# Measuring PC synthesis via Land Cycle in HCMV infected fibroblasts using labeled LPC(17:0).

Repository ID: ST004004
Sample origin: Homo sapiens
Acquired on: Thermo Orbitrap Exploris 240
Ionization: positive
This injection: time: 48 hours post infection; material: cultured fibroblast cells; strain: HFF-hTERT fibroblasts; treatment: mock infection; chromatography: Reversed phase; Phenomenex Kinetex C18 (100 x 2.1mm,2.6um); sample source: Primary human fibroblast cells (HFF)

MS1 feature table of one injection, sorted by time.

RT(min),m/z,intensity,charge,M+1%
17.69,662.6082,8.6e4,-,-
17.70,563.4130,8.1e4,-,-
17.70,396.2286,5.1e4,-,-
17.71,212.2009,7.6e4,-,-
17.71,491.2309,5.8e4,-,-
17.74,442.2282,3.1e5,-,-
17.76,419.2432,1.3e5,-,-
17.77,488.3007,1.3e5,-,-
17.78,427.1727,3.3e5,-,-
17.79,684.3224,6.1e4,-,-
17.81,506.3113,7.6e4,-,-
17.83,478.3163,5.9e5,1,30
17.83,209.1172,4.5e5,-,-
17.83,460.3058,2.4e5,-,-
17.83,422.2174,2.1e5,-,-
17.83,569.3668,1.9e5,-,-
17.83,442.2948,1.6e5,-,-
17.83,464.3733,1.3e5,-,-
17.83,454.3740,1.1e5,-,-
17.83,514.3950,8.9e4,-,-
17.83,451.3613,8.1e4,-,-
17.83,596.3582,6.6e4,-,-
17.84,490.3163,6.3e4,-,-
17.86,453.2248,1.9e5,-,-
17.86,461.3093,9.6e4,-,-
17.86,906.8461,5.7e4,-,-
17.86,663.6116,5.2e4,-,-
17.87,526.2023,7.3e4,-,-
17.87,426.3426,5.9e4,-,-
17.89,436.2694,7.4e5,-,-
17.89,381.1674,6.0e5,-,-
17.89,520.3632,5.2e5,-,-
17.89,431.2428,7.1e4,-,-
17.90,257.2668,5.2e5,-,-
17.90,574.3163,5.4e4,-,-
17.97,471.2141,1.8e5,-,-
17.98,418.2589,4.7e5,-,-
17.98,404.2068,3.0e5,-,-
17.98,450.3578,2.7e5,-,-
17.98,490.2281,2.1e5,-,-
17.98,466.2587,2.0e5,-,-
17.98,521.3667,1.9e5,-,-
17.98,251.1642,1.1e5,-,-
17.98,728.6668,7.6e4,-,-
17.98,499.1833,5.8e4,-,-
17.98,576.4175,5.4e4,-,-
18.03,399.3665,7.7e4,-,-
18.08,684.6136,2.3e5,1,50
18.08,657.5856,1.5e5,-,-
18.08,674.5051,8.7e4,-,-
18.08,396.3321,7.9e4,-,-
18.08,467.2620,7.6e4,-,-
18.09,562.4103,2.5e5,-,-
18.09,469.2196,1.9e5,-,-
18.09,485.2727,1.5e5,-,-
18.09,783.7267,1.0e5,-,-
18.10,573.4401,5.6e4,-,-
18.29,660.3532,6.4e4,-,-
18.30,464.2643,1.4e5,-,-
18.30,274.2740,1.1e5,-,-
18.33,415.2115,5.1e4,-,-
18.35,457.1364,9.4e4,-,-
18.41,712.6451,1.4e5,-,-
18.41,214.2165,6.9e4,-,-
18.43,398.3630,2.6e5,-,-
18.43,542.4262,1.4e5,-,-
18.43,516.3320,9.1e4,-,-
18.43,472.4360,5.5e4,-,-
18.44,502.3527,4.0e5,-,-
18.44,517.2196,7.5e4,-,-
18.44,908.2587,5.3e4,-,-
18.45,617.4665,5.8e4,-,-
18.46,377.2153,2.2e5,-,-
18.46,454.2280,5.3e4,-,-
18.48,601.5231,1.2e5,-,-
18.49,312.3261,5.2e4,-,-
18.49,565.5666,5.1e4,-,-
18.56,740.6765,8.6e4,-,-
18.66,484.2691,4.6e5,-,-
18.66,479.3925,2.3e5,-,-
18.66,498.3999,1.3e5,-,-
18.66,277.1798,6.6e4,-,-
18.78,532.3633,7.6e4,-,-
18.81,447.3468,5.6e4,-,-
18.82,470.2232,6.6e4,-,-
18.83,558.4219,7.4e4,-,-
18.85,616.4632,1.4e5,-,-
18.86,209.2012,8.1e4,-,-
18.89,551.3556,6.7e4,-,-
18.90,484.3844,1.4e5,-,-
18.90,611.4135,5.4e4,-,-
18.91,526.3163,1.8e5,-,-
18.95,528.4107,1.6e5,-,-
19.01,810.7546,8.0e4,-,-
19.01,934.8786,7.5e4,-,-
19.01,877.7260,5.2e4,1,33
19.02,424.2175,1.4e5,-,-
19.03,437.2729,2.2e5,-,-
19.03,506.4204,6.9e4,-,-
19.04,568.3632,4.3e5,-,-
19.06,381.2977,7.6e4,-,-
19.18,412.1887,6.8e4,-,-
19.24,630.4788,1.1e5,-,-
19.24,410.3477,7.8e4,-,-
19.33,410.1656,5.2e4,-,-
19.37,535.1525,7.4e4,-,-
19.49,380.3524,6.3e4,-,-
19.56,520.4359,2.2e5,-,-
19.56,610.4103,1.4e5,-,-
19.56,393.2906,9.3e4,-,-
19.56,506.3476,8.7e4,-,-
19.57,600.5199,3.5e5,-,-
19.57,440.3583,1.1e5,-,-
19.57,377.1961,9.9e4,-,-
19.57,445.2694,7.0e4,-,-
19.57,335.2793,6.9e4,-,-
19.57,658.4102,6.6e4,1,49
19.57,573.4918,5.4e4,-,-
19.66,908.2589,5.1e4,-,-
19.72,629.5546,2.1e5,-,-
19.72,750.5590,1.7e5,1,41
19.72,672.6045,1.7e5,1,18
19.72,765.5777,1.6e5,1,32
19.72,987.9139,1.2e5,-,-
19.72,660.4892,1.0e5,-,-
19.72,934.8787,8.9e4,-,-
19.72,962.9079,7.1e4,1,65
19.72,944.8644,6.0e4,1,49
19.72,978.8486,5.7e4,-,-
19.75,602.4473,7.7e4,-,-
19.85,443.2309,6.3e4,-,-
19.86,550.3525,2.2e5,-,-
19.86,503.3561,1.6e5,-,-
19.86,572.4884,1.3e5,-,-
19.86,616.5419,1.3e5,-,-
19.86,554.3477,8.5e4,-,-
19.86,527.3195,7.7e4,-,-
19.86,210.1206,6.8e4,-,-
19.87,488.3371,8.8e4,1,44
19.95,465.2677,5.2e4,-,-
20.11,225.1962,8.1e4,-,-
20.13,478.3891,7.0e5,-,-
20.13,494.4112,1.6e5,-,-
20.13,507.3655,7.1e4,-,-
20.14,532.2750,5.6e4,-,-
20.25,413.2663,6.9e5,-,-
20.25,548.3582,1.1e5,-,-
20.36,474.0711,1.2e5,-,-
20.40,409.1622,1.7e5,-,-
20.56,357.3184,8.3e4,-,-
20.61,531.2717,1.4e5,-,-
20.65,443.2986,5.2e4,-,-
20.69,448.2694,1.3e5,-,-
20.69,420.3192,8.1e4,-,-
21.22,535.3969,2.7e5,-,-
21.29,467.1651,1.2e5,-,-
21.35,358.3681,9.7e4,-,-
21.39,563.4285,4.0e5,-,-
21.39,962.9077,7.6e4,-,-
21.45,904.7448,5.2e4,-,-
21.47,279.1590,1.7e5,-,-
21.51,592.4629,1.4e5,-,-
21.52,586.4525,1.4e5,-,-
21.58,564.4318,1.5e5,-,-
21.68,420.3448,5.8e4,-,-
21.79,435.3218,7.8e4,1,34
21.81,585.4838,5.8e4,-,-
21.83,310.0087,7.5e4,-,-
21.84,476.3067,5.9e4,-,-
21.85,414.2701,2.1e5,-,-
21.85,520.3333,1.3e5,1,25
21.85,295.9566,1.2e5,-,-
21.85,564.3592,1.0e5,-,-
21.85,446.2900,6.8e4,1,39
21.85,635.4652,5.6e4,-,-
21.86,420.8851,8.2e4,-,-
21.86,608.3852,6.5e4,-,-
21.88,594.1609,4.9e5,1,32
21.88,760.5855,3.6e5,1,51
21.88,599.1161,2.0e5,-,-
21.88,445.2333,1.6e5,1,30
21.88,577.1341,1.4e5,-,-
21.88,385.0921,7.9e4,-,-
21.89,488.8728,8.3e4,-,-
21.89,415.1519,5.7e4,-,-
21.91,497.3818,8.8e4,-,-
21.91,579.4025,7.8e4,1,44
21.91,397.1414,6.5e4,-,-
21.92,692.8352,1.0e5,-,-
21.92,447.9041,5.7e4,-,-
21.93,540.8896,8.4e4,-,-
21.93,624.8479,7.3e4,-,-
21.93,828.8101,6.0e4,-,-
21.93,676.8648,5.5e4,-,-
21.94,634.8764,1.9e5,-,-
21.94,838.8387,1.6e5,1,16
21.94,363.1568,1.3e5,-,-
21.94,608.8771,1.0e5,1,17
21.94,760.8225,9.5e4,-,-
21.94,306.2769,8.1e4,-,-
